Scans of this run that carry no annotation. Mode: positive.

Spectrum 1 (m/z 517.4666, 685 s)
MAIN PEAKS	234.178,248.990,327.112,334.113,356.994,374.210,382.962,405.961,406.290,422.993,432.116,433.272,433.883,443.991,453.113,471.200,472.262,472.861,473.361,475.187,476.021,477.030,484.459,486.131,494.286,498.281,499.269,501.290

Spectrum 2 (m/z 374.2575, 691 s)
MAIN PEAKS	346.182,356.181,357.194
OTHER PEAKS	119.134,144.069,170.073,175.091,177.155,184.077,189.163,200.087,205.170,213.146,231.106,344.176,347.153

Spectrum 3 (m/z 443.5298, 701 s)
MAIN PEAKS	261.029,300.100,311.263,325.361,401.147,407.199,424.312,425.252
OTHER PEAKS	261.165,271.027,312.212,317.700,321.149,331.009,333.037,356.741,359.053,368.297,397.073,398.187,405.244,406.178,409.277,415.839,423.053,423.911,427.263,441.372

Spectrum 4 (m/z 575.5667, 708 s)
MAIN PEAKS	332.165,333.065,334.201,369.143,393.092,425.362,447.119,477.141,478.258,481.963,483.048,503.709,509.872,511.967,514.897,516.331,528.073,531.295,542.066,542.351,548.775,553.119,556.229,556.613,557.006,557.289,558.234,559.241

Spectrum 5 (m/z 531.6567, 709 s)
MAIN PEAKS	310.087,349.164,358.999,369.366,389.152,401.263,411.292,419.186,430.132,431.127,443.110,451.307,457.081,461.179,469.240,472.096,473.397,474.325,475.287,486.272,489.991,500.232,501.232,507.401,513.245,514.136,515.172,515.381

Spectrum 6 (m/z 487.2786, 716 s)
MAIN PEAKS	227.179,305.082,317.272,319.017,335.163,374.073,378.897,386.179,396.133,401.180,403.022,414.242,422.009,425.260,427.220,428.077,439.204,448.047,450.226,460.289,460.537,461.951,467.230,468.145,469.053,469.315,470.151,477.117

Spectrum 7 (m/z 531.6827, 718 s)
MAIN PEAKS	189.147,235.147,258.928,321.272,349.201,350.125,387.086,398.056,399.306,418.072,427.078,427.928,455.897,461.490,470.086,483.053,484.127,486.180,487.220,490.116,490.900,491.104,499.709,509.920,512.282,513.960,514.486,528.022

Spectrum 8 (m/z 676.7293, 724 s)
MAIN PEAKS	336.115,350.122,463.241,563.292,564.297
OTHER PEAKS	218.102,232.094,337.149,351.153,352.159,354.160,368.164,449.226,450.231,481.298,565.268

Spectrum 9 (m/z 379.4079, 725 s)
MAIN PEAKS	145.110,185.055,187.036,199.112,213.144,225.102,239.197,253.186,269.163,281.130,284.153,295.201,296.275,297.219,309.211,310.196
OTHER PEAKS	157.155,159.201,176.936,197.072,211.098,214.170,215.218,254.158,255.204,283.268,298.100,323.272

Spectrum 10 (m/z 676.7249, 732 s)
MAIN PEAKS	336.123,350.182,364.221,463.256,563.255
OTHER PEAKS	218.104,232.084,250.067,337.156,351.144,368.149,449.211,464.306,477.164,481.198,482.155,491.235,549.254,564.269,578.425,591.337,614.169,629.186,631.362,632.583,657.358,658.038,659.229

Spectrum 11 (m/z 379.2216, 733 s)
MAIN PEAKS	145.043,155.048,157.068,159.081,160.140,171.083,183.047,185.050,194.991,197.090,199.096,215.159,225.160,250.057,251.085,253.186,293.327,294.085,295.096,297.257,307.239,309.213,332.347
OTHER PEAKS	184.022,252.081,271.242,298.247,332.804

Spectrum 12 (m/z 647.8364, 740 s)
MAIN PEAKS	441.277,629.486,630.547
OTHER PEAKS	217.229,235.016,291.069,325.304,327.231,329.096,347.135,353.259,385.180,386.206,442.244,463.374,489.410,533.495,534.237,535.269,588.224,591.376,598.462,601.350,602.542,611.480,631.466

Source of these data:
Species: Fungi
Acquired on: amaZon X
Study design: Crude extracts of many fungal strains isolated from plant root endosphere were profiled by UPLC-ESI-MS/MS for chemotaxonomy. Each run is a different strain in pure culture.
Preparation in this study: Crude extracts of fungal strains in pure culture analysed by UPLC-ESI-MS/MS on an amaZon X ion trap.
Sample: setting: root endosphere isolate; method: UPLC-ESI-MS/MS, amaZon X; material: crude extract of pure fungal culture
Title: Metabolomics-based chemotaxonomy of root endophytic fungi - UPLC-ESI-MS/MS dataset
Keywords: Endophytes, Fungi
